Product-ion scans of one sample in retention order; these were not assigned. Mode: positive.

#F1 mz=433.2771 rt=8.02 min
30-100% at m/z 431.256.
5-30% at m/z 189.128; 220.936; 226.948; 227.102; 244.175; 250.122; 259.135; 294.950; 295.928; 299.166; 307.108; 313.213; 315.175; 327.159; 351.129; 354.276; 375.210; 376.182; 380.173; 417.282; 430.233.

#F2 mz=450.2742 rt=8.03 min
30-100% at m/z 447.248; 450.271.
5-30% at m/z 151.079; 153.084; 169.019; 174.040; 175.073; 183.041; 184.060; 203.182; 212.104; 242.926; 264.177; 272.099; 283.175; 285.215; 323.157; 360.197; 408.107; 419.255; 432.245; 448.423.

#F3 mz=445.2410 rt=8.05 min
30-100% at m/z 427.222; 443.218; 445.235.
5-30% at m/z 161.094; 175.110; 177.019; 231.135; 243.174; 249.053; 281.119; 285.217; 290.127; 319.131; 346.148; 357.184; 358.188; 358.982; 359.159; 428.226; 431.255; 435.233; 443.264.

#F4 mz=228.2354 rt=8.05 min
30-100% at m/z 228.232.
5-30% at m/z 97.100; 111.114; 112.124; 144.070; 147.009; 171.083; 180.107; 210.230; 211.227; 212.025; 222.098.
0-5% at m/z 96.079; 105.065; 110.101; 128.947; 154.155; 183.044; 194.120; 197.073; 216.993; 217.017.

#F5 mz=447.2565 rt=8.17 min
30-100% at m/z 447.252.
5-30% at m/z 419.256; 427.220; 445.234.
0-5% at m/z 118.893; 153.126; 226.953; 277.081; 280.152; 283.145; 296.101; 297.111; 323.132; 359.157; 360.170; 379.882; 421.269; 428.231; 429.240; 430.244; 431.251; 443.992.

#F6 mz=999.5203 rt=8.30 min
30-100% at m/z 509.286; 511.249.
5-30% at m/z 273.056; 344.105; 365.164; 425.172; 493.242; 494.245; 496.248; 510.289; 512.249; 513.250.
0-5% at m/z 345.113; 437.215; 495.231.

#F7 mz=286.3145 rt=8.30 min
30-100% at m/z 90.062; 91.057; 116.969; 131.087; 157.104; 162.136; 173.043; 187.144; 189.111; 189.157; 214.036; 224.068; 230.190; 243.202; 246.128; 255.109; 264.005; 272.102; 275.147; 280.138; 284.243.
5-30% at m/z 133.100.

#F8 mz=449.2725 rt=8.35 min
30-100% at m/z 102.875; 160.125; 180.043; 199.076; 226.962; 238.058; 240.013; 277.043; 279.174; 280.139; 297.151; 391.227; 415.258; 417.242; 418.239; 431.255; 432.263; 433.271; 434.247; 446.198; 447.135; 447.249.

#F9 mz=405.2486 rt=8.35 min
30-100% at m/z 198.068; 199.074; 405.249.
5-30% at m/z 123.123; 128.063; 155.049; 166.928; 170.071; 175.074; 182.904; 199.103; 200.081; 210.098; 213.058; 220.089; 223.111; 241.126; 257.163; 315.186; 321.190; 329.200; 363.249.

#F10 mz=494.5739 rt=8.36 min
30-100% at m/z 494.566.
5-30% at m/z 107.121; 123.116; 158.971; 175.084; 181.982; 201.081; 222.048; 227.208; 243.076; 288.929; 292.917; 326.150; 415.321; 419.253; 429.244; 430.245; 435.251; 452.073; 475.217; 475.308; 477.291.

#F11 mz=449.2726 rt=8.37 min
30-100% at m/z 449.268.
5-30% at m/z 295.130; 297.146; 391.226; 417.239; 418.244; 431.255; 432.261.
0-5% at m/z 177.088; 212.082; 228.178; 279.133; 280.144; 296.135; 349.178; 351.190; 363.186; 377.205; 392.228; 416.232; 433.263; 434.240.

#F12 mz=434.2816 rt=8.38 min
30-100% at m/z 123.121; 127.112; 182.076; 183.119; 205.022; 213.123; 214.098; 224.107; 224.149; 226.950; 243.144; 252.110; 305.962; 310.220; 326.199; 331.943; 357.152; 391.274; 409.218; 417.249; 431.248; 432.248.

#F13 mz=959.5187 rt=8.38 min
30-100% at m/z 553.257.
5-30% at m/z 429.242; 554.259; 555.267.
0-5% at m/z 556.271.

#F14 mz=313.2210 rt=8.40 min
30-100% at m/z 115.076; 123.129; 137.058; 137.136; 147.043; 147.122; 172.068; 175.073; 177.090; 187.078; 201.091; 201.125; 231.084; 241.121; 242.126; 245.152; 253.219; 257.154; 264.105; 311.183; 311.199; 311.260.

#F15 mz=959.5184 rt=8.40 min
30-100% at m/z 553.253; 554.263.
5-30% at m/z 161.017; 163.118; 181.053; 227.037; 227.078; 254.091; 264.926; 300.892; 302.219; 343.230; 419.218; 429.241; 431.251; 515.272; 522.572; 548.179; 555.267; 569.229; 679.344; 955.514.

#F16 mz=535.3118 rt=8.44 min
30-100% at m/z 200.178; 248.724; 272.125; 285.218; 286.935; 288.917; 349.185; 387.190; 391.228; 428.293; 435.237; 447.252; 451.230; 455.264; 459.273; 471.256; 489.261; 490.266; 491.272; 533.195; 533.279; 533.337.

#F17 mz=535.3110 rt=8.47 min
30-100% at m/z 535.303.
5-30% at m/z 163.075; 248.137; 277.073; 291.314; 325.096; 331.131; 387.193; 388.189; 490.263; 491.284; 493.272; 533.228; 533.327.
0-5% at m/z 142.935; 173.072; 257.178; 317.150; 372.732; 461.416; 471.751; 489.257.

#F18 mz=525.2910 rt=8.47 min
30-100% at m/z 525.283.
5-30% at m/z 149.016; 181.070; 184.888; 202.010; 218.123; 220.073; 233.159; 241.121; 275.138; 293.046; 293.090; 316.070; 354.224; 377.233; 394.137; 416.270; 433.872; 481.269; 511.246; 522.593; 523.341.

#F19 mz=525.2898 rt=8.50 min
30-100% at m/z 95.048; 137.058; 209.953; 211.076; 231.009; 241.118; 259.134; 267.059; 279.060; 323.139; 357.122; 371.273; 401.712; 429.258; 445.221; 449.264; 479.272; 493.272; 522.290; 522.593; 523.276; 523.602.

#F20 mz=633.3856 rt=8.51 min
30-100% at m/z 355.151; 633.378.
5-30% at m/z 127.112; 139.137; 158.966; 201.083; 226.955; 231.076; 286.308; 322.342; 344.925; 386.751; 412.150; 437.195; 447.197; 456.062; 473.226; 497.987; 583.709; 587.340; 631.346; 631.378.

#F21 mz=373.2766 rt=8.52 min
30-100% at m/z 373.271.
5-30% at m/z 371.256.
0-5% at m/z 95.085; 133.075; 133.103; 139.116; 156.135; 220.942; 225.125; 233.949; 253.819; 267.208; 285.131; 294.198; 297.186; 319.767; 320.127; 334.209; 346.868; 356.047; 370.246; 371.163.

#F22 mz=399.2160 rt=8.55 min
30-100% at m/z 130.073; 137.065; 147.113; 150.092; 156.059; 162.080; 167.069; 171.000; 178.093; 217.119; 240.038; 279.250; 301.228; 309.856; 353.113; 360.829; 366.240; 377.005; 383.276; 387.120; 397.269; 397.309.

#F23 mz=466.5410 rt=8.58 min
30-100% at m/z 463.285; 466.535.
5-30% at m/z 152.076; 156.977; 175.155; 201.868; 203.078; 239.036; 242.213; 242.290; 269.234; 378.212; 389.269; 399.736; 424.312; 424.710; 438.111; 449.279; 449.355; 463.782; 464.238; 464.276.

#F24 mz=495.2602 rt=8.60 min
30-100% at m/z 132.092; 154.974; 210.114; 226.949; 226.985; 231.009; 265.115; 288.917; 339.116; 341.132; 357.196; 358.186; 362.925; 407.295; 408.815; 427.226; 431.231; 449.212; 454.783; 493.210; 493.264; 493.328.

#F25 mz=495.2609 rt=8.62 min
30-100% at m/z 165.097; 183.005; 226.956; 256.039; 288.921; 291.133; 339.116; 340.139; 343.274; 368.126; 384.175; 409.233; 427.224; 429.232; 430.253; 431.251; 461.301; 461.419; 479.266; 492.282; 493.292; 493.339.

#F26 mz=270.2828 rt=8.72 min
30-100% at m/z 270.279.
5-30% at m/z 91.051; 93.071; 104.005; 114.065; 119.084; 121.099; 137.130; 156.970; 159.118; 171.119; 177.163; 181.869; 185.131; 191.178; 194.117; 199.110; 241.131; 251.194; 254.099; 268.125; 268.301.

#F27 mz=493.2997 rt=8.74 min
30-100% at m/z 285.219; 493.293.
5-30% at m/z 286.223.
0-5% at m/z 231.063; 287.222.

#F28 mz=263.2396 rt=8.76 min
30-100% at m/z 245.228; 261.132.
5-30% at m/z 96.093; 109.100; 121.108; 124.119; 133.103; 134.080; 135.116; 137.135; 159.086; 161.131; 163.148; 192.070; 193.203; 205.202; 233.119; 234.132; 242.120; 253.011; 261.187; 263.243.

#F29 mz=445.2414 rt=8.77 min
30-100% at m/z 277.083; 359.163; 427.223.
5-30% at m/z 98.121; 121.098; 137.059; 221.059; 225.121; 231.079; 234.064; 247.165; 276.105; 278.089; 345.152; 360.168; 370.721; 404.293; 413.196; 428.228; 429.228; 432.259; 443.222.

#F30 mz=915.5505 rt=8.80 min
30-100% at m/z 277.084; 445.235; 493.292.
5-30% at m/z 278.088; 285.218; 286.222; 359.163; 360.165; 427.225; 446.239; 494.294.
0-5% at m/z 428.228.

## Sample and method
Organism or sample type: Cyanobacteria
Instrument: maXis
Preparation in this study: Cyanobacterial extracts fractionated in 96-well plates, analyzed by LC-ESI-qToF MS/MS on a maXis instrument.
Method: LC-ESI-qToF MS/MS, maXis
Study: Cyanobacteria
Repository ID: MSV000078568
